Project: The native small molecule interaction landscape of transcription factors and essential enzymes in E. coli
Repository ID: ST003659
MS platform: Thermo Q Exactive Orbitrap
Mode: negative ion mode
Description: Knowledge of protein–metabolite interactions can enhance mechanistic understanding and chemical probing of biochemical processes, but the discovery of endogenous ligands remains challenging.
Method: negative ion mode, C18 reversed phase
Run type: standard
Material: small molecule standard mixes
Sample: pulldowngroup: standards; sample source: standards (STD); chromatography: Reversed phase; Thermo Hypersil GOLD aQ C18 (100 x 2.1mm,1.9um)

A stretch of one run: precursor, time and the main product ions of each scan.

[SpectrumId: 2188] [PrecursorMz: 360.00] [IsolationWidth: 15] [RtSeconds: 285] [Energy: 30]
MZ|Abund
102.99|302
130.98|645
146.96|999
174.96|610
204.95|316
206.95|350
216.97|404
220.93|413
262.94|352
278.92|857
290.94|393
306.91|832
318.93|336
334.91|994

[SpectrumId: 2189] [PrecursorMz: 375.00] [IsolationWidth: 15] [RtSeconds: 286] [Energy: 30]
MZ|Abund
102.99|384
130.98|935
146.96|999
158.98|278
174.95|880
188.97|297
210.07|475
216.97|509
232.95|416
244.96|323
278.92|471
306.91|459
334.91|394
362.90|351

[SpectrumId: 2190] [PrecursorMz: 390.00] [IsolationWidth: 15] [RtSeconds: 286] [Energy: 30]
MZ|Abund
102.99|339
118.96|205
130.98|552
132.98|196
146.96|999
158.98|181
174.95|808
204.95|274
220.93|185
232.95|563
234.94|162
248.92|131
260.94|414
294.90|192

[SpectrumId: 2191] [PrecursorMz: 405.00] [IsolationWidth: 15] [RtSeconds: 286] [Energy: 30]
MZ|Abund
102.99|85
118.97|170
130.98|346
132.98|135
146.96|999
158.98|225
160.98|117
174.95|843
220.93|134
248.92|218
259.09|79
276.92|170
288.94|69
306.91|43

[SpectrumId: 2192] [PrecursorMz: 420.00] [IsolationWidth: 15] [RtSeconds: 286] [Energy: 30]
MZ|Abund
118.96|98
130.98|185
132.98|82
146.96|999
158.98|88
160.98|66
174.96|886
220.93|47
276.92|71
304.91|82
338.89|41
356.90|44
366.88|62
394.88|45

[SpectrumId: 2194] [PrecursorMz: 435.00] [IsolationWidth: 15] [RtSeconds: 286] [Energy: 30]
MZ|Abund
91.76|36
118.96|97
146.96|948
174.95|999
178.95|31
236.91|33
264.90|44
280.89|32
304.91|164
310.87|50
350.89|43
354.86|56
382.86|95
410.85|52

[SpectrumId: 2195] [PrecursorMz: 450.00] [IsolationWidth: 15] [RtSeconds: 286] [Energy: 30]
MZ|Abund
57.03|179
87.01|195
118.96|371
130.98|281
146.96|999
158.98|191
174.96|764
236.91|235
264.90|369
278.92|270
324.89|220
338.87|256
354.87|174
366.86|191

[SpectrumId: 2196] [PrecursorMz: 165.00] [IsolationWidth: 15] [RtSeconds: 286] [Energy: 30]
MZ|Abund
68.99|676
86.99|66
90.97|83
102.99|726
103.99|108
104.99|393
118.96|828
130.98|874
131.98|129
132.98|999
136.93|86
146.96|370
152.97|32
160.98|34

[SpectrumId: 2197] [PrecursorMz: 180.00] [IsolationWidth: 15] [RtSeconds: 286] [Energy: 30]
MZ|Abund
118.96|562
146.96|999
147.96|28
150.95|35
174.96|58

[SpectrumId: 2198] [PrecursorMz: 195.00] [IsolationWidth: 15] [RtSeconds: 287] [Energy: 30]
MZ|Abund
61.99|741
118.96|223
135.01|216
150.94|390
153.02|185
154.95|214
160.98|630
168.95|535
168.96|999
178.93|358
180.96|220
182.98|187
188.97|323
195.03|171

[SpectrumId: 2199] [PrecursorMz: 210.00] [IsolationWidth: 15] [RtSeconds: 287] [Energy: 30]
MZ|Abund
102.99|42
118.96|42
134.96|90
144.01|127
152.97|153
160.98|55
162.95|108
180.96|999
181.97|190
182.96|184
188.97|83
197.99|65
204.03|95
208.96|76

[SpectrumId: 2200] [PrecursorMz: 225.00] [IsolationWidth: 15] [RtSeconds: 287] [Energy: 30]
MZ|Abund
102.99|183
130.98|217
160.98|131
166.99|150
174.99|116
176.96|120
178.93|345
180.96|316
188.97|351
189.97|91
194.98|390
196.94|999
202.99|132
224.94|105
